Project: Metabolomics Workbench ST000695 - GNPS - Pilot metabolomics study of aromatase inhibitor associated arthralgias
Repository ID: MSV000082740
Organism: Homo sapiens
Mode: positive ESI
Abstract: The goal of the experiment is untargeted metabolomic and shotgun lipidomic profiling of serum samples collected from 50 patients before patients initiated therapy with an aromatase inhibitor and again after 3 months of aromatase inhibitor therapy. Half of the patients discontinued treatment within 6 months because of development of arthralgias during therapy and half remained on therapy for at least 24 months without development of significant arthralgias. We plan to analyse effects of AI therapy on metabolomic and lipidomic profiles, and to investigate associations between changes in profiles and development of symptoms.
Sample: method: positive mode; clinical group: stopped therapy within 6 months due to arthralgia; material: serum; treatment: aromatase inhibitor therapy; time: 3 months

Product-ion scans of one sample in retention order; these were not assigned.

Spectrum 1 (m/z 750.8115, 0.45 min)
[112.8934, 84]
[136.9414, 68]
[218.9486, 218]
[234.9142, 186]
[234.9259, 45]
[276.8979, 111]
[276.9102, 54]
[292.8751, 999]
[300.9425, 137]
[308.8472, 259]
[316.9184, 280]
[332.8934, 68]
[398.9305, 100]
[456.8752, 134]
[456.8957, 89]
[472.8575, 497]
[480.9193, 73]
[488.8114, 74]
[496.8870, 56]
[512.8875, 57]
[554.8622, 525]
[570.8307, 470]
[578.8900, 140]
[594.8804, 81]
[652.8298, 213]
[652.8610, 53]
[652.9001, 128]
[668.8026, 65]
[676.8710, 65]
[733.4905, 45]
[748.4402, 68]
[750.8019, 999]

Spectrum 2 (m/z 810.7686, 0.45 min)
[136.9391, 231]
[136.9461, 61]
[138.9391, 124]
[234.9294, 201]
[236.9107, 303]
[292.8814, 90]
[294.8636, 451]
[316.9262, 538]
[318.9203, 751]
[319.9323, 141]
[332.8992, 312]
[334.8839, 337]
[374.8804, 51]
[418.8849, 161]
[456.8852, 225]
[458.8898, 169]
[472.8639, 114]
[480.9326, 115]
[514.8681, 238]
[516.8664, 119]
[530.8481, 61]
[532.8644, 121]
[554.8209, 186]
[594.8754, 192]
[614.8278, 228]
[614.8577, 423]
[630.7997, 264]
[630.8263, 198]
[710.8076, 140]
[712.7750, 386]
[712.8259, 281]
[728.4328, 71]
[750.7606, 288]
[750.8032, 864]
[769.4839, 291]
[810.7798, 999]

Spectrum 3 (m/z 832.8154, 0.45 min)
[112.8953, 69]
[218.9434, 58]
[234.9186, 70]
[276.8969, 81]
[276.9061, 86]
[292.8753, 441]
[300.9464, 154]
[316.9189, 217]
[332.8885, 59]
[374.8776, 69]
[414.8986, 60]
[416.9063, 53]
[440.9126, 82]
[456.8800, 318]
[472.8513, 226]
[480.9171, 100]
[488.8394, 72]
[496.9084, 130]
[504.8028, 58]
[530.8529, 60]
[538.8921, 75]
[554.8599, 455]
[562.9314, 92]
[570.8217, 284]
[578.8940, 203]
[594.8632, 79]
[610.8478, 64]
[652.8352, 213]
[652.8726, 174]
[734.4043, 70]
[734.8188, 158]
[734.8578, 182]
[734.9243, 141]
[750.8168, 53]
[776.8380, 72]
[832.8138, 999]

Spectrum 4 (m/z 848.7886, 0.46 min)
[136.9394, 68]
[218.9397, 91]
[234.9131, 116]
[292.8753, 458]
[300.9380, 50]
[308.8549, 119]
[316.9216, 225]
[332.8957, 130]
[390.8563, 114]
[398.9249, 58]
[414.8982, 88]
[456.8837, 93]
[472.8545, 385]
[474.8578, 63]
[480.9317, 142]
[488.8233, 156]
[496.8979, 161]
[512.8654, 131]
[554.8361, 85]
[554.8560, 261]
[570.8365, 468]
[578.9030, 104]
[586.8024, 140]
[594.8987, 97]
[626.8342, 99]
[650.8958, 74]
[652.8304, 182]
[652.8704, 129]
[668.8019, 287]
[684.9509, 57]
[750.7239, 59]
[750.8000, 350]
[750.8225, 136]
[799.4739, 133]
[799.9620, 61]
[848.8004, 999]

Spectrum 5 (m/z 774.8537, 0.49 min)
[136.9413, 181]
[218.9439, 144]
[234.9226, 424]
[300.9513, 233]
[316.9189, 392]
[316.9413, 53]
[332.8952, 287]
[398.9041, 134]
[398.9219, 90]
[414.8966, 268]
[480.9216, 426]
[496.8773, 167]
[496.9090, 300]
[496.9277, 67]
[512.8574, 135]
[578.8785, 36]
[578.9133, 270]
[594.8757, 760]
[594.9083, 73]
[676.8824, 817]
[725.4328, 161]
[774.8515, 999]

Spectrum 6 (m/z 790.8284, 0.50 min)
[234.9169, 179]
[316.9125, 106]
[316.9265, 838]
[332.8960, 176]
[387.1852, 300]
[414.9020, 227]
[496.9016, 194]
[512.8734, 235]
[594.8941, 779]
[610.8290, 110]
[610.8517, 592]
[692.8599, 664]
[730.7013, 120]
[741.4234, 283]
[741.9335, 40]
[790.8254, 999]

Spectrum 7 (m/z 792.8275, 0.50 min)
[136.9367, 111]
[145.1212, 171]
[147.1021, 115]
[161.1227, 240]
[175.1335, 251]
[177.1142, 126]
[236.9187, 437]
[292.8758, 972]
[316.9319, 337]
[356.8508, 715]
[414.9100, 386]
[496.9007, 422]
[536.8304, 439]
[594.8738, 924]
[612.8555, 469]
[695.4311, 999]
[732.7885, 769]
[775.5309, 264]
[792.8280, 400]

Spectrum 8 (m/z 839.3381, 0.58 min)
[425.1354, 245]
[453.1667, 999]
[839.3383, 101]

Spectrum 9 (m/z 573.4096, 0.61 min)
[185.0096, 54]
[233.0485, 49]
[453.1615, 203]
[513.1807, 999]
[564.8906, 49]
[573.4045, 245]

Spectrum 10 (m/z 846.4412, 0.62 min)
[119.0860, 110]
[281.1385, 71]
[415.2103, 999]
[432.2371, 394]
[846.4396, 150]

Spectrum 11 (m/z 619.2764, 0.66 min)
[164.0395, 64]
[205.0789, 999]
[425.1421, 56]

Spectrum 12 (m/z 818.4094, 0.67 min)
[119.0859, 109]
[281.1395, 53]
[387.1808, 172]
[404.2068, 77]
[415.2117, 999]
[432.2361, 473]
[818.4059, 131]

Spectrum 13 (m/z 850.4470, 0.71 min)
[119.0855, 180]
[120.0894, 100]
[282.1416, 53]
[415.2126, 376]
[416.2155, 828]
[417.2188, 999]
[418.2199, 810]
[419.2241, 311]
[432.2344, 125]
[433.2392, 380]
[434.2436, 576]
[435.2453, 396]
[436.2483, 129]
[436.2970, 46]
[437.1913, 58]

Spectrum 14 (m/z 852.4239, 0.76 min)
[437.1933, 999]
[438.1971, 963]

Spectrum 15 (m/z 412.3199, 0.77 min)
[57.0760, 47]
[59.0531, 112]
[89.0584, 130]
[115.1133, 56]
[133.0868, 65]
[145.1213, 45]
[159.1371, 48]
[173.1566, 46]
[177.1129, 43]
[245.2150, 46]
[283.1658, 71]
[283.1802, 84]
[395.3022, 999]
[403.7976, 95]

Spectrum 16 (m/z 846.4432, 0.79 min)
[119.0861, 94]
[281.1382, 59]
[415.2104, 999]
[432.2373, 338]
[846.4403, 116]

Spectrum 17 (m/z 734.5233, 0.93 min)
[59.0541, 11]
[60.0511, 9]
[89.0603, 29]
[117.0896, 15]
[119.0839, 32]
[131.0740, 14]
[147.1010, 14]
[159.1418, 15]
[215.2002, 23]
[230.2473, 156]
[281.1439, 27]
[319.2238, 35]
[320.2246, 20]
[320.2471, 37]
[322.2315, 14]
[336.2073, 36]
[405.1611, 32]
[408.1865, 16]
[415.2122, 93]
[435.1489, 14]
[436.1529, 58]
[437.1957, 213]
[438.1974, 214]
[552.1326, 47]
[570.1316, 19]
[570.1602, 9]
[591.3618, 67]
[614.1604, 29]
[616.1779, 185]
[674.1632, 36]
[674.2002, 90]
[674.2324, 54]
[717.5511, 53]
[734.5266, 999]

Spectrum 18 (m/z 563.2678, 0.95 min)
[59.0631, 166]
[116.9637, 20]
[195.0362, 309]
[459.1726, 35]
[503.1331, 18]
[503.3113, 36]
[527.3162, 28]
[563.2637, 999]

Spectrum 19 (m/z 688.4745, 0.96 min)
[212.2338, 49]
[230.2460, 203]
[274.2748, 999]
[290.2736, 289]
[414.2243, 41]
[688.4816, 175]

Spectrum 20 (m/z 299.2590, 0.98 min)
[57.0737, 121]
[69.0740, 86]
[83.0876, 160]
[85.1040, 48]
[95.0875, 120]
[96.9524, 90]
[109.1060, 122]
[125.1343, 58]
[130.9405, 141]
[135.1156, 91]
[187.0026, 237]
[235.2404, 60]
[239.0011, 40]
[239.1349, 98]
[240.2377, 81]
[243.0700, 195]
[245.2312, 163]
[257.1422, 62]
[281.2502, 999]

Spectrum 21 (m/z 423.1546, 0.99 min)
[175.0163, 27]
[293.0341, 17]
[293.0474, 10]
[294.0326, 38]
[349.0953, 60]
[350.0987, 104]
[406.1654, 158]
[423.1571, 999]

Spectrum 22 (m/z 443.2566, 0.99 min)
[59.0633, 178]
[119.0854, 117]
[120.0908, 62]
[133.0670, 12]
[134.0636, 33]
[135.0811, 8]
[147.1141, 41]
[149.1308, 13]
[247.2420, 22]
[263.1258, 46]
[264.1366, 32]
[323.2520, 26]
[389.3518, 53]
[398.2067, 150]
[443.2579, 999]

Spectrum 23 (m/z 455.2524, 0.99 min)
[59.0638, 258]
[455.2547, 999]

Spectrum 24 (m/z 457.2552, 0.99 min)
[59.0623, 210]
[119.0877, 32]
[133.1013, 35]
[135.0819, 19]
[161.1351, 83]
[198.9956, 14]
[230.2464, 10]
[337.2004, 49]
[337.2159, 18]
[355.2131, 38]
[386.3164, 26]
[397.2203, 33]
[415.2421, 20]
[422.3383, 21]
[423.2292, 41]
[440.2706, 14]
[440.3387, 70]
[457.2564, 999]

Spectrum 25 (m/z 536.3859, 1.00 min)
[133.0638, 163]
[147.1048, 256]
[223.1707, 333]
[277.2178, 235]
[281.0458, 157]
[393.0865, 186]
[399.1635, 47]
[399.1903, 235]
[451.1682, 50]
[454.1806, 200]
[465.3615, 51]
[476.1522, 410]
[483.3578, 52]
[501.3970, 999]
[519.2245, 589]
[527.8756, 216]

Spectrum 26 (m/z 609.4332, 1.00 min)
[116.9679, 92]
[133.0898, 49]
[161.1190, 48]
[195.0368, 999]
[609.4377, 656]

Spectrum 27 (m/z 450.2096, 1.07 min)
[119.0856, 395]
[135.0818, 42]
[155.0696, 60]
[299.1045, 52]
[349.0963, 112]
[405.1575, 149]
[433.1746, 999]
[450.2085, 225]

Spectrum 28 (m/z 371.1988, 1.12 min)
[59.0633, 999]
[85.0266, 47]
[116.9658, 145]
[119.0894, 101]
[129.0555, 58]
[131.0965, 82]
[133.0659, 98]
[151.0727, 51]
[157.0996, 225]
[159.1151, 107]
[170.1073, 94]
[175.0172, 207]
[185.1320, 283]
[195.0350, 380]
[203.1405, 88]
[221.1481, 76]
[231.0720, 47]
[232.0900, 47]
[232.9788, 47]
[247.0693, 48]
[262.0931, 67]
[268.2647, 341]
[279.0919, 69]
[280.1017, 125]
[310.8964, 127]
[311.1864, 127]
[311.2026, 54]
[315.1344, 292]
[315.1465, 64]
[329.0047, 84]
[353.0267, 174]
[354.3047, 58]
[354.3208, 97]
[354.3804, 97]
[355.0768, 77]
[371.2024, 851]

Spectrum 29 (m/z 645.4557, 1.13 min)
[115.1095, 49]
[131.1075, 74]
[145.1239, 78]
[147.1025, 56]
[147.1102, 56]
[159.1428, 78]
[173.1580, 67]
[191.1306, 64]
[203.1675, 138]
[230.2475, 999]
[231.2522, 746]
[247.2036, 58]
[365.2531, 53]
[451.1946, 156]
[524.9835, 42]
[525.1403, 63]
[543.3666, 86]
[572.1262, 88]
[583.1353, 89]
[585.2042, 67]
[585.2437, 84]
[585.3090, 67]
[600.4281, 90]
[628.4648, 260]
[628.5047, 46]
[636.9542, 215]

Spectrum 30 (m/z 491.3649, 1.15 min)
[104.1072, 58]
[286.2469, 96]
[311.1937, 133]
[387.2608, 112]
[432.2081, 353]
[473.3457, 82]
[491.3659, 999]

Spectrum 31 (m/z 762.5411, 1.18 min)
[159.1382, 10]
[173.1568, 14]
[177.1125, 29]
[184.0678, 40]
[219.1701, 12]
[568.3104, 13]
[568.3328, 79]
[568.3752, 11]
[591.3563, 126]
[762.5504, 999]

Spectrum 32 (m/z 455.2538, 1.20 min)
[59.0629, 613]
[395.1035, 63]
[446.8264, 60]
[455.2519, 999]

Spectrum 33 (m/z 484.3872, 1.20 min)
[89.0597, 99]
[133.0843, 124]
[177.1129, 84]
[221.1435, 52]
[327.2028, 337]
[337.2407, 51]
[385.3492, 41]
[389.3487, 55]
[397.1939, 42]
[403.3523, 225]
[413.3343, 178]
[421.3647, 86]
[431.3556, 412]
[431.3791, 44]
[449.3635, 358]
[467.3705, 986]
[484.3815, 999]

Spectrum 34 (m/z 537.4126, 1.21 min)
[105.0705, 81]
[278.2103, 48]
[389.3347, 109]
[397.2122, 114]
[450.1485, 91]
[483.3817, 95]
[501.3737, 64]
[502.4124, 96]
[519.4036, 65]
[520.2375, 999]
[520.4205, 131]
[537.4130, 382]

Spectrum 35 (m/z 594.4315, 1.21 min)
[59.0511, 29]
[89.0591, 67]
[115.1137, 20]
[133.0872, 88]
[145.1237, 46]
[149.0246, 35]
[173.1478, 50]
[195.0376, 53]
[279.1485, 48]
[279.1680, 48]
[319.2201, 17]
[453.1748, 20]
[531.3726, 44]
[532.2448, 44]
[532.2662, 128]
[532.2888, 22]
[534.2557, 44]
[576.3751, 182]
[577.2801, 342]
[594.4290, 999]

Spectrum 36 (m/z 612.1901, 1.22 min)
[223.0502, 45]
[274.2719, 50]
[279.1126, 172]
[335.1808, 118]
[539.0966, 268]
[565.1573, 82]
[595.1622, 999]
[612.1855, 429]

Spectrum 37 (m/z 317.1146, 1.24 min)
[81.0737, 105]
[136.9282, 51]
[196.9541, 184]
[256.9706, 245]
[264.2390, 95]
[282.2498, 374]
[300.1899, 76]
[300.2611, 590]
[317.1136, 999]

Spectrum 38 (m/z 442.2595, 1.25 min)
[119.0849, 81]
[135.0794, 52]
[207.1050, 60]
[263.1270, 326]
[397.2020, 999]
[425.3067, 43]
[442.2559, 388]

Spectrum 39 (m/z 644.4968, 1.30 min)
[104.1091, 24]
[115.1135, 15]
[131.1093, 12]
[159.1370, 14]
[173.1523, 36]
[182.1941, 8]
[230.2421, 19]
[230.2535, 12]
[274.2787, 41]
[343.2381, 9]
[415.2575, 13]
[526.2582, 46]
[543.3238, 32]
[545.3229, 29]
[582.2860, 201]
[584.2961, 24]
[609.4738, 19]
[627.1995, 15]
[627.2843, 15]
[627.4566, 92]
[644.4920, 999]

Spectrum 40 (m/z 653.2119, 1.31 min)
[59.0649, 116]
[103.0744, 6]
[133.0832, 10]
[184.0737, 53]
[191.1346, 8]
[292.7229, 8]
[568.3454, 20]
[593.2585, 24]
[593.2786, 20]
[593.3010, 27]
[644.4535, 49]
[653.2125, 999]
